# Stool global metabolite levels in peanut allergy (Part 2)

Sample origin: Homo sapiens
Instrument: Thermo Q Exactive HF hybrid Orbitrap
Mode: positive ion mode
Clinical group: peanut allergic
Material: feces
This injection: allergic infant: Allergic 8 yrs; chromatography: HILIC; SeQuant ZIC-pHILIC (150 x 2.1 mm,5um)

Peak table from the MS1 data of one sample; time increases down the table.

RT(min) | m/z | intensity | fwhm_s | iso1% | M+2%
5.42 | 310.1267 | 1.3e5 | 48 | - | -
5.42 | 281.1485 | 1.3e5 | 111 | - | -
5.42 | 210.0765 | 1.3e5 | 18 | - | -
5.42 | 169.1227 | 1.3e5 | 42 | - | -
5.44 | 183.0768 | 3.7e5 | 40 | - | -
5.44 | 183.1020 | 2.3e5 | 41 | - | -
5.44 | 239.1396 | 2.0e5 | 52 | - | -
5.44 | 253.1193 | 1.9e5 | 37 | - | -
5.44 | 240.1431 | 1.7e5 | 53 | - | -
5.44 | 284.1478 | 1.6e5 | 48 | - | -
5.44 | 208.0610 | 1.6e5 | 21 | - | -
5.44 | 228.0695 | 1.6e5 | 29 | - | -
5.44 | 176.0743 | 1.6e5 | 37 | - | -
5.44 | 240.1349 | 1.5e5 | 17 | - | -
5.44 | 318.0989 | 1.5e5 | 21 | - | -
5.44 | 272.1137 | 1.4e5 | 66 | - | -
5.44 | 304.2103 | 1.4e5 | 20 | - | -
5.44 | 126.0440 | 1.2e5 | 23 | - | -
5.44 | 111.0445 | 1.2e5 | 36 | - | -
5.46 | 130.0866 | 6.8e5 | 23 | - | -
5.46 | 241.1182 | 5.9e5 | 52 | - | -
5.46 | 532.2162 | 5.2e5 | 37 | - | -
5.46 | 124.0648 | 4.2e5 | 23 | - | -
5.46 | 241.0895 | 3.0e5 | 15 | - | -
5.46 | 165.0662 | 2.8e5 | 21 | - | -
5.46 | 195.1228 | 2.6e5 | 17 | - | -
5.46 | 140.0710 | 2.5e5 | 13 | - | -
5.46 | 192.1233 | 2.5e5 | 28 | - | -
5.46 | 234.0883 | 2.1e5 | 12 | - | -
5.46 | 241.1539 | 1.7e5 | 35 | - | -
5.46 | 204.0871 | 1.4e5 | 33 | - | -
5.46 | 246.0804 | 1.4e5 | 48 | - | -
5.46 | 257.1486 | 1.4e5 | 50 | - | -
5.46 | 254.1379 | 1.3e5 | 71 | - | -
5.46 | 235.1075 | 1.2e5 | 27 | - | -
5.48 | 187.0798 | 3.7e5 | 25 | - | -
5.48 | 224.1036 | 3.5e5 | 9 | - | -
5.48 | 166.0866 | 3.5e5 | 22 | - | -
5.48 | 321.1429 | 2.5e5 | 46 | - | -
5.48 | 223.1073 | 1.7e5 | 14 | - | -
